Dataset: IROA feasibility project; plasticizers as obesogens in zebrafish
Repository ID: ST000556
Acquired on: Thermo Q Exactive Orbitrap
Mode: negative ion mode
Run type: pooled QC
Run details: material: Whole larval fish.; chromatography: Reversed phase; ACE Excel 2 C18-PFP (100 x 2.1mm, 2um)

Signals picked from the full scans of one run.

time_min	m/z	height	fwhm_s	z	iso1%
8.42	397.004	3.8e6	2	1	16
8.42	254.994	2.1e6	4	1	10
8.42	420.079	9.0e5	2	1	20
8.42	266.963	7.8e5	2	-	-
8.42	185.082	6.1e7	2	1	10
8.42	141.092	1.4e6	2	1	10
8.42	231.087	8.3e5	2	1	18
8.42	371.170	6.0e5	2	-	-
8.42	242.996	5.7e5	2	-	-
8.43	253.069	1.3e6	3	1	13
8.43	164.836	1.0e6	2	-	-
8.43	162.839	3.2e6	2	-	-
8.43	217.108	9.4e5	2	-	-
8.43	197.807	6.1e5	2	-	-
8.43	160.842	3.6e6	2	-	-
8.44	187.273	5.0e5	1	-	-
8.47	231.124	2.3e6	2	1	12
8.48	200.128	7.3e5	2	1	11
8.51	158.009	7.2e6	2	1	6
8.51	232.083	3.7e7	2	1	11
8.51	300.069	1.3e6	2	1	12
8.51	115.004	5.2e5	2	1	5
8.51	487.156	4.5e5	2	1	23
8.51	159.102	1.3e6	2	1	9
8.53	217.108	7.5e6	2	1	12
8.53	285.094	5.0e5	2	1	14
8.53	283.082	4.7e5	2	1	15
8.55	151.040	7.7e5	2	1	9
8.55	121.030	4.8e5	2	1	6
8.56	173.081	5.0e7	2	1	9
8.56	195.064	3.5e6	2	1	9
8.56	369.153	6.9e5	1	1	16
8.56	257.033	5.3e5	3	1	10
8.57	153.019	2.7e6	3	1	8
8.59	203.001	1.8e6	2	1	8
8.62	217.108	4.3e6	2	1	11
8.62	230.997	1.8e6	2	1	8
8.69	246.074	2.3e6	2	2	26
8.69	159.102	5.7e5	2	1	8
8.73	199.097	8.4e5	2	1	11
8.74	165.056	1.6e6	2	1	9
8.75	171.066	4.9e5	5	1	10
8.76	245.048	5.1e5	2	1	10
8.76	347.066	4.6e5	3	-	-
8.76	217.108	6.6e7	2	1	11
8.76	285.094	3.2e6	3	1	14
8.76	435.223	1.2e6	1	1	22
8.76	253.085	1.1e6	2	1	11
8.76	457.207	9.4e5	2	1	21
8.77	113.024	1.9e6	2	1	7
8.77	171.103	5.3e5	3	1	10
8.77	206.082	9.0e5	2	1	14
8.83	259.010	8.5e5	2	2	22
8.83	171.103	5.1e5	2	1	10
8.84	255.086	2.8e6	2	1	14
8.85	385.169	4.7e5	2	1	23
8.89	266.017	1.4e6	2	2	22
8.90	385.169	4.6e5	2	1	22
8.91	174.956	2.2e6	24	-	-
8.92	224.061	1.6e7	2	2	23
8.92	225.059	1.5e6	2	2	22
8.92	258.054	6.7e5	2	2	26
8.95	165.056	1.9e6	2	1	9
8.95	194.046	1.9e6	2	1	10
8.96	232.060	4.7e5	2	2	22
8.99	245.139	4.7e5	2	1	13
9.01	225.070	2.0e6	2	2	22
9.01	197.082	5.8e5	2	1	12
9.02	289.165	9.1e6	2	1	16
9.02	357.153	7.5e5	2	1	16
9.03	185.082	1.2e6	3	1	9
9.04	215.001	9.3e5	2	1	9
9.04	173.118	6.6e5	2	1	10
9.06	171.103	1.0e6	2	1	10
9.06	201.023	6.5e5	2	1	9
9.09	224.061	5.5e6	3	2	22
9.09	226.018	1.1e6	2	1	9
9.10	173.118	7.5e5	2	1	10
9.11	217.017	9.7e5	2	1	9
9.11	231.124	5.1e6	2	1	12
9.12	199.007	6.7e6	2	1	9
9.13	229.017	5.4e5	2	1	9
9.13	199.097	7.1e6	2	1	11
9.13	267.084	4.7e5	2	1	11
9.15	154.087	6.9e5	2	1	10
9.19	238.077	3.9e6	2	2	26
9.19	295.028	1.5e6	2	1	16
9.19	217.017	5.4e5	2	-	-
9.19	231.124	6.9e7	2	1	12
9.19	267.101	1.2e6	2	1	13
9.19	463.256	7.6e5	2	1	22
9.19	299.110	3.1e6	2	1	14
9.19	485.235	1.1e6	2	1	27
9.21	200.129	6.7e5	2	-	-
9.21	229.107	5.9e5	2	-	-
9.22	173.118	5.8e5	2	-	-
9.22	88.988	6.4e5	1	-	-
9.22	223.074	3.2e6	3	-	-
9.23	413.149	1.9e6	3	-	-
9.23	186.830	1.7e6	2	-	-
9.23	225.070	1.3e6	3	-	-
9.23	419.164	1.2e6	3	-	-
9.23	187.097	8.3e8	2	1	10
9.23	209.079	9.4e6	4	-	-
9.23	397.184	7.3e6	3	1	21
9.23	125.097	5.7e6	2	1	8
9.23	375.201	1.3e6	2	-	-
9.23	187.370	8.0e5	2	-	-
9.24	186.828	1.4e6	1	-	-
9.24	285.073	5.9e5	3	-	-
9.24	204.066	5.0e6	2	1	14
9.24	210.082	1.1e6	3	-	-
9.24	392.172	7.5e5	1	-	-
9.24	414.153	6.7e5	2	1	19
9.25	201.023	8.0e6	2	1	9
9.26	271.050	4.8e5	2	1	23
9.28	173.118	2.1e6	2	1	10
9.28	541.265	6.3e5	2	1	30
9.29	171.103	4.7e5	2	1	9
9.31	165.056	1.5e6	2	1	10
9.35	259.155	5.4e5	2	1	12
9.36	213.114	1.5e6	2	1	13
9.43	245.048	9.0e6	2	1	12
9.43	174.956	2.0e6	25	1	3
9.43	313.036	5.9e5	2	1	13
9.43	171.103	5.1e5	3	1	10
9.45	151.040	1.1e6	2	1	10
9.45	383.152	1.4e6	2	1	22
9.50	539.247	5.5e5	2	1	32
9.53	243.124	8.8e5	4	1	14
9.54	243.032	7.7e5	2	1	11
9.55	173.118	1.1e7	2	1	10
9.55	241.105	8.1e5	2	1	12
9.60	213.022	1.2e6	2	1	10
9.66	462.175	5.6e5	2	1	26
9.68	513.270	1.1e6	3	1	28
9.68	491.288	6.1e5	2	1	31
9.68	245.139	7.0e7	3	1	13
9.68	313.126	3.3e6	4	-	-
9.68	281.116	1.3e6	3	1	13
9.70	159.103	1.9e6	2	1	9
9.70	314.129	5.1e5	4	1	16
9.71	125.097	5.0e5	2	1	8
9.73	153.075	4.7e5	2	-	-
9.74	144.045	1.5e6	2	1	10
9.78	213.022	2.7e6	2	1	10
9.78	245.139	3.3e7	2	1	13
9.78	313.126	2.1e6	2	1	15
9.80	413.201	1.7e6	2	1	24
9.81	227.038	4.9e5	2	1	11
9.83	91.003	3.0e6	918	1	3
9.83	281.101	6.2e5	2	1	12
9.83	213.114	8.9e6	2	1	12
9.85	221.118	5.5e5	2	1	14
9.87	201.114	4.2e7	2	1	11
9.87	223.094	3.2e6	2	1	12
9.90	407.208	1.6e6	2	1	24
9.90	225.113	6.1e5	3	1	14
9.91	213.114	5.3e5	3	1	13
9.91	369.174	1.2e6	2	1	21
9.95	141.049	4.8e6	3	1	8
9.95	173.118	1.0e6	2	1	10
9.96	301.062	5.6e5	3	1	14
9.97	168.103	5.0e6	2	1	10
9.97	205.012	5.7e5	3	-	-
9.98	137.024	1.7e7	3	1	7
9.98	297.038	2.1e6	2	1	15
9.98	93.034	7.8e5	3	1	5
10.01	206.046	6.2e7	2	1	10
10.01	348.107	1.9e6	4	1	18
10.01	280.118	3.6e7	2	1	16
10.01	561.247	7.3e6	2	1	31
10.01	583.229	4.1e6	2	1	31
10.01	163.040	1.7e6	2	1	8
10.01	119.050	1.4e6	2	1	9
10.03	240.978	3.5e6	2	1	8
10.05	229.053	3.9e6	2	1	11
10.06	280.621	4.9e5	2	1	11
10.08	331.139	5.8e5	2	1	17
10.15	235.097	1.0e6	2	1	14
10.15	191.107	9.0e5	2	1	13
10.21	259.155	1.5e7	2	1	14
10.21	327.143	1.1e6	2	1	15
10.28	259.155	1.3e6	2	1	14
10.30	196.025	1.0e6	9	1	9
10.35	259.155	1.1e6	2	1	14
10.35	528.265	5.4e5	2	1	30
10.36	187.134	4.7e5	2	1	11
10.38	331.176	6.8e5	2	1	17
10.38	345.154	1.2e6	2	1	19
10.42	498.289	5.2e5	3	1	28
10.45	237.111	2.8e6	2	1	13
10.45	359.208	5.5e5	2	1	21
10.45	215.128	3.9e7	2	1	12
10.47	464.303	1.2e6	2	1	28
10.47	367.157	1.8e7	2	1	21
10.47	435.145	7.7e5	2	1	22
10.49	227.129	3.4e6	2	1	13
10.57	168.030	5.2e5	8	1	8
10.58	242.176	1.8e6	2	1	13
